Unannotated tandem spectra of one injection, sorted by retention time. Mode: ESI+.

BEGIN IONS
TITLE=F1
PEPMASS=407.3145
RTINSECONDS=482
407.3150 999
109.1007 112
312.8159 104
215.0099 95
155.1797 90
405.3362 70
340.8491 67
273.0759 65
241.1833 55
363.8307 55
311.7398 37
END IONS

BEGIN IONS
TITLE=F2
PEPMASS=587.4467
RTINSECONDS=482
587.4479 999
81.0301 112
553.9248 93
261.2227 79
483.9873 79
199.0081 78
125.1011 77
469.3819 70
427.1942 69
384.2249 66
576.0503 63
584.4439 63
411.3712 61
375.2704 60
509.3894 59
419.3108 55
520.6357 55
169.1968 51
253.1684 51
278.1239 51
451.3356 49
551.4312 49
483.2379 46
233.1707 44
585.5577 42
584.9209 39
393.3420 38
522.1636 33
569.3124 32
567.4979 31
END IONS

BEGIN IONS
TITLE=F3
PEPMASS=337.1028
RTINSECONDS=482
337.1017 999
207.1493 240
142.9439 234
252.2390 225
278.1671 222
335.1765 194
335.2863 176
335.3681 55
END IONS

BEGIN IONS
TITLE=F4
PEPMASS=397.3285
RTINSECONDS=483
397.3279 999
395.3106 287
175.1332 58
395.2663 41
353.2885 40
274.0405 37
337.1135 35
142.9349 27
381.2284 25
309.0811 22
162.1531 15
END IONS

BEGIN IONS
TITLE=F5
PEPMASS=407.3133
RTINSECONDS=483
407.3150 999
364.1379 131
255.2111 112
405.2838 106
325.2731 85
149.0960 80
405.2520 80
403.1153 37
385.7806 36
END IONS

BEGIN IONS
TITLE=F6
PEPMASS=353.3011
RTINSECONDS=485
353.3021 999
351.2917 461
131.0914 110
332.3084 78
123.1331 65
334.8493 64
329.0225 58
267.1558 55
313.2927 54
331.3009 52
178.8990 34
294.2250 22
END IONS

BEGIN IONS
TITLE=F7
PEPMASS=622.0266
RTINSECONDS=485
622.0290 999
127.1468 219
443.9099 206
233.1729 188
475.2865 170
619.4510 148
285.9492 139
100.0847 135
293.0827 125
543.4146 124
400.8262 116
441.3728 116
175.1279 115
373.2628 115
540.0153 114
293.1989 110
117.0920 108
516.2877 108
558.0490 107
620.4554 107
435.8379 103
371.9474 98
126.0504 96
331.2062 94
261.2227 92
351.2958 92
619.3603 91
534.3274 89
268.9961 86
565.0862 86
561.3544 85
367.7182 82
413.9812 82
544.3015 81
574.7780 79
299.1249 78
END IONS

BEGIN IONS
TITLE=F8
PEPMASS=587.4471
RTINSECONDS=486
587.4537 999
405.7432 148
300.1374 147
585.4131 147
569.5270 141
227.1319 140
333.1689 140
585.3692 140
394.3402 128
528.2906 128
525.2735 127
300.8890 125
529.3581 122
397.3076 120
281.2600 107
259.2051 105
470.3755 104
359.3248 100
443.2773 98
519.3908 95
540.4014 95
249.1019 90
330.2577 85
317.1711 84
221.1353 80
464.7291 80
507.4192 80
467.3621 78
575.6533 78
449.2803 77
569.3885 75
312.2544 73
505.2282 71
147.1186 70
332.3197 67
571.5447 65
END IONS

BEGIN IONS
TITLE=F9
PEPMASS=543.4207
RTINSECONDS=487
543.4240 999
463.4114 275
489.6600 161
507.2873 143
100.0827 123
255.2668 123
206.1954 108
395.3080 108
101.0971 104
133.0844 101
540.3682 97
139.0764 84
177.0442 82
477.3544 80
302.1184 76
437.3452 69
469.3602 65
373.2318 60
387.2495 55
331.2063 54
356.2757 54
541.3958 52
479.2617 49
394.2892 44
351.6959 23
END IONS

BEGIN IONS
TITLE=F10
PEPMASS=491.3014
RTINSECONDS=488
411.3434 999
412.3482 335
393.3318 189
489.3608 134
184.1005 130
207.0849 110
114.1360 102
221.0984 97
452.3075 97
132.0974 94
277.2245 94
353.0517 93
212.0110 92
411.3984 85
413.3412 85
405.3058 83
233.1573 79
350.1131 75
435.2427 67
377.7326 63
442.3099 61
288.0599 59
473.4146 43
449.3279 42
407.0891 34
351.2785 31
END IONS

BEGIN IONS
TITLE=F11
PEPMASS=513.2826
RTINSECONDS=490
513.2852 999
393.3317 207
142.9375 116
403.2089 95
299.9413 70
268.2703 64
191.1847 62
511.3762 55
442.3258 54
331.2104 50
376.3498 43
347.1431 38
123.0380 36
499.3865 35
463.9870 33
495.4028 30
435.1994 27
296.7592 25
508.6781 25
394.3434 24
298.2223 24
511.4622 23
409.3313 21
460.7780 20
393.9274 17
469.9752 11
434.2566 8
361.8025 7
END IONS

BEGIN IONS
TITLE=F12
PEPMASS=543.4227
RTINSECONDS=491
543.4263 999
255.2823 129
469.3626 129
191.1790 121
541.4177 108
496.3311 97
349.2886 89
401.0008 80
497.1657 73
233.1520 71
527.3972 69
123.1165 67
139.0732 67
409.3491 63
527.1993 58
268.9121 56
526.3618 55
279.2237 53
463.3988 52
496.1679 52
379.1855 50
541.5233 49
526.3916 40
528.8621 28
529.5957 21
468.8090 16
END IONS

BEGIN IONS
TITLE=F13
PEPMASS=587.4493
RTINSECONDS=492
587.4526 999
467.3635 268
280.2684 260
428.2996 228
133.0845 216
449.3046 193
471.3438 179
550.8135 176
87.0444 169
209.1895 169
262.9300 169
314.1932 169
184.8941 166
382.3194 156
531.1768 126
390.2262 121
255.2147 117
540.7171 112
500.0838 109
569.3487 107
362.8275 104
505.2918 99
552.1638 94
457.8676 87
585.4641 72
149.1803 69
499.9002 55
175.1284 52
END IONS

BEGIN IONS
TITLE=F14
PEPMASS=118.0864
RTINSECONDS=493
118.0867 999
END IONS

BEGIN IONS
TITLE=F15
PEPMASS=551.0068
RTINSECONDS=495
549.3761 999
511.0003 971
231.1784 924
118.0958 915
184.0790 915
240.9193 868
177.1214 822
256.2346 822
472.4900 803
249.9009 775
528.4831 775
297.3091 766
536.9862 747
323.2088 737
117.9608 728
527.9988 718
443.9800 682
277.8941 644
154.9833 625
171.1003 607
352.1542 607
435.7906 607
535.4922 598
537.5103 569
296.3246 541
365.3180 541
416.8737 532
428.1267 504
503.3172 504
532.7322 467
508.2828 411
399.3260 392
494.1690 373
330.9004 364
533.4688 355
433.9427 345
END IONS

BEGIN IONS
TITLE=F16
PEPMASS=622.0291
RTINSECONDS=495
622.0289 999
543.4274 166
115.0746 129
554.8815 118
207.1356 114
475.9922 99
609.3585 90
235.1774 84
579.2936 82
353.9594 81
290.9511 78
604.3621 75
558.0346 67
233.1716 66
391.2301 65
619.5918 62
481.3943 61
219.1592 60
371.9662 60
618.6229 60
215.1709 59
248.9811 59
309.9547 55
175.1348 54
329.9591 54
455.9817 53
421.3198 52
495.8023 49
578.4667 47
227.9201 46
267.9387 44
474.7715 44
575.4001 44
252.1058 42
271.9319 42
END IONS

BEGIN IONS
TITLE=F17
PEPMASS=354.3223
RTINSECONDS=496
354.3191 999
117.0995 434
149.0991 382
117.0711 374
313.2047 363
101.0604 329
331.3029 303
313.2881 273
265.1117 266
320.8620 266
202.8996 251
333.3021 251
337.3094 251
241.1006 240
257.2315 232
252.8384 225
294.0675 225
350.3801 213
279.2313 206
351.3164 180
167.9748 71
END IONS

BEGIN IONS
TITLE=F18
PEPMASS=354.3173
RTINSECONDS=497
354.3196 999
331.3003 921
313.2810 508
125.1289 465
349.3059 339
248.1403 264
333.8966 247
333.3104 244
217.0332 241
259.2339 241
167.1213 208
135.1166 199
133.9739 169
328.8650 163
350.3128 160
331.3381 137
END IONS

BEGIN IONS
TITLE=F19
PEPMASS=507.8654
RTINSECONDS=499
188.1031 999
138.0984 867
232.1262 867
373.2047 852
505.3956 775
499.3462 759
87.0394 728
100.0459 720
83.0858 713
89.0611 713
429.2786 689
421.1714 674
364.9906 651
122.9791 635
467.3507 627
134.0600 619
387.2534 604
223.1419 589
155.1911 581
167.1440 573
502.3546 550
215.0836 542
469.3298 519
441.3675 496
89.0780 488
299.3243 488
499.8571 472
497.3671 426
507.8676 410
END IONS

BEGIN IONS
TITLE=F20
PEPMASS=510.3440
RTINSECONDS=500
510.3475 999
147.1228 279
85.0998 273
265.2491 239
499.3470 218
169.0792 205
338.8574 202
177.1075 195
256.2646 195
297.3109 195
491.3418 192
279.1580 189
373.7181 184
191.9140 179
341.3412 176
397.2271 171
382.0849 163
462.7847 163
447.4050 158
435.3409 142
508.5559 121
486.3482 100
468.3769 58
500.3778 45
END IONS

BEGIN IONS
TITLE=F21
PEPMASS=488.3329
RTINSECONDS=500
488.3278 999
233.1152 627
486.3667 546
477.8489 534
481.2598 461
385.3604 441
133.0879 437
417.2538 437
89.0605 352
327.1981 348
277.1635 328
102.0655 303
415.3562 295
437.2113 295
449.8377 291
381.8135 283
101.0672 198
243.1213 174
332.1630 162
END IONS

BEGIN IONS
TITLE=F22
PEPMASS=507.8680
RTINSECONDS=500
499.8708 999
377.2381 941
427.3081 873
97.0975 854
499.3434 834
288.7979 805
105.0326 708
374.9159 708
165.0954 669
500.3526 669
197.0746 630
456.3099 611
413.2615 601
389.3627 562
89.0619 553
246.0397 553
335.1609 524
166.0958 495
229.1735 242
373.2104 107
END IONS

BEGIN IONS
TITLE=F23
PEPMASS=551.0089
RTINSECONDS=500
413.2673 999
407.0938 199
413.3218 197
158.0726 189
549.3490 177
313.2165 169
431.2594 157
384.7408 149
532.2137 145
450.4546 143
176.9979 141
548.5139 139
301.1404 129
529.0001 129
549.4637 129
95.0095 125
223.9604 121
296.9650 121
160.1049 109
247.9429 109
414.2643 107
463.4854 107
507.2132 105
549.3897 102
160.1310 97
432.2829 92
509.2140 78
285.2790 68
326.7628 42
415.1697 32
END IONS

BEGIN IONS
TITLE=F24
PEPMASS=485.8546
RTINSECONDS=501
211.1294 999
193.1251 718
233.1183 664
179.1155 508
97.1025 468
121.0984 441
137.1292 428
195.1395 419
481.2849 410
89.0620 401
133.0914 397
483.3807 357
221.1308 334
169.2032 317
342.3373 290
483.4242 277
212.1446 227
391.1883 201
482.2822 174
477.8239 85
300.7565 49
334.1871 49
END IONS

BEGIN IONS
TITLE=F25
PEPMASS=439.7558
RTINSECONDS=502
437.3199 999
95.0822 937
194.9891 927
176.9816 896
337.9784 824
357.9003 814
406.9880 721
180.9895 711
162.9099 639
290.0852 628
344.9909 598
214.9827 587
216.9854 566
269.0942 525
258.8933 494
399.3431 494
191.0523 453
385.2314 381
278.2106 185
259.0002 165
393.2350 134
END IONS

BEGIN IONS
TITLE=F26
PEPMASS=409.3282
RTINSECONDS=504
409.3281 999
297.2560 183
351.2163 160
391.3299 139
364.8285 137
93.0683 130
365.8220 105
362.9708 88
311.2937 84
407.2854 69
250.1664 57
111.9903 44
END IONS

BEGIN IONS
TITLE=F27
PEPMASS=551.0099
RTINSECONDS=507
527.9913 999
536.9982 590
529.1493 280
309.2820 258
433.9402 230
539.4988 201
439.3473 199
528.0383 190
533.4261 190
81.0308 188
413.3538 188
548.6160 185
366.8826 181
168.9510 176
538.9943 176
538.4800 158
549.4094 154
80.9466 149
101.0582 147
476.7150 147
193.0887 145
455.9368 131
381.2950 127
220.8813 124
403.7471 124
427.2448 122
531.4139 118
549.3787 113
454.7734 111
548.4878 102
465.5259 84
549.2982 84
119.9596 79
526.4918 77
533.6908 52
361.2836 47
END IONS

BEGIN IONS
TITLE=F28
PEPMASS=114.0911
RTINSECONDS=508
114.0919 999
85.0440 93
END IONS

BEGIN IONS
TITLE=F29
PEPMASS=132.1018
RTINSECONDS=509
132.1046 999
109.0169 252
100.0188 210
89.0023 170
116.9707 140
116.0823 132
101.0080 82
117.9553 46
END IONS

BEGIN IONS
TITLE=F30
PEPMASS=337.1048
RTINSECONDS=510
337.1074 999
254.8727 185
192.1851 170
335.2210 152
335.1839 150
252.1798 110
END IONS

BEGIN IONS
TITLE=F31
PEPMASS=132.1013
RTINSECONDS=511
86.0960 999
132.0993 875
109.0199 868
98.9598 503
120.0253 496
117.9615 483
118.9678 372
END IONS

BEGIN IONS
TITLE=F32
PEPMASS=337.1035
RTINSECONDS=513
337.1066 999
126.1353 201
215.9171 164
256.2584 150
190.9235 130
335.2242 115
162.9039 107
169.0111 99
311.9915 99
135.1186 97
END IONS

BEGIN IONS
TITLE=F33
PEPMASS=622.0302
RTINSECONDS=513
622.0305 999
543.4305 186
544.4220 142
605.2023 138
540.0114 127
291.9560 122
245.9435 120
393.9778 117
234.1886 116
331.9534 109
618.4686 107
117.0902 99
99.0829 94
207.0321 90
101.0572 89
443.2718 89
476.0036 88
620.4692 87
190.9015 84
264.1783 84
133.0867 83
309.2692 82
268.8124 79
225.9310 77
81.0462 73
328.3149 72
378.3347 72
466.3405 72
605.4803 72
269.9464 71
483.0013 71
337.3896 68
459.0679 68
335.7803 67
157.1216 66
248.8484 65
END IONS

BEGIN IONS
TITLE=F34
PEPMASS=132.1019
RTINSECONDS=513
86.0960 999
132.0998 714
END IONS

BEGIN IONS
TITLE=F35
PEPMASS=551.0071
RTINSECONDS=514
469.3867 999
470.3826 317
536.9928 292
117.0925 177
299.0528 134
175.1384 132
530.6979 127
538.5010 124
239.1256 119
280.2680 117
548.1671 115
430.3781 109
465.3242 109
117.9575 107
282.2916 102
469.3046 102
181.1573 92
295.1420 92
435.2380 92
413.2578 90
548.4044 90
314.2737 89
534.5131 89
291.1595 87
544.8127 75
548.4635 75
545.9642 72
549.3508 72
215.0098 70
536.5255 70
394.7702 68
471.3945 62
359.1885 50
442.7682 50
537.5587 50
END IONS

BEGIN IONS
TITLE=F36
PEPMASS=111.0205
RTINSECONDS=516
108.5188 999
END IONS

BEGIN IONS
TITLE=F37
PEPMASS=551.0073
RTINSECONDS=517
469.3853 999
470.3997 453
528.5128 181
471.9223 177
245.1060 174
313.2843 142
510.4908 130
471.9893 121
549.3554 120
212.0829 115
284.7986 109
503.3311 106
315.2715 101
537.5043 98
534.4796 97
93.0744 91
281.2964 91
423.3430 89
184.9597 86
296.2789 86
372.9970 86
537.9916 86
535.4989 84
549.4929 83
528.0801 78
277.1805 77
547.6362 75
549.4524 75
355.0609 73
473.3461 70
527.9916 70
280.2691 67
314.2668 67
529.5559 67
94.9481 64
519.2162 64
END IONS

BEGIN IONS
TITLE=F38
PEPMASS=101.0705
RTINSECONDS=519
101.0715 999
101.1161 258
END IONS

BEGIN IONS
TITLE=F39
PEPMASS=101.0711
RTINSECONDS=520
101.0712 999
100.0597 115
101.5110 44
100.0816 29
100.7131 24
END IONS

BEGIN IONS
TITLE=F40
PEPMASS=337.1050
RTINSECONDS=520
337.1085 999
125.0950 200
321.3097 180
183.0643 176
197.1187 169
123.0851 156
241.0067 156
324.2550 156
335.1619 156
179.1794 149
335.2917 142
297.2876 129
319.1981 120
303.3104 111
277.0800 93
244.8395 62
END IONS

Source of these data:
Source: Homo sapiens
MS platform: maXis
Extract: ethanol-water 1:1
Clinical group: healthy
Material: facial skin swab
Method: C18 reverse phase, ESI positive, maXis
Title: Shiseido skin samples
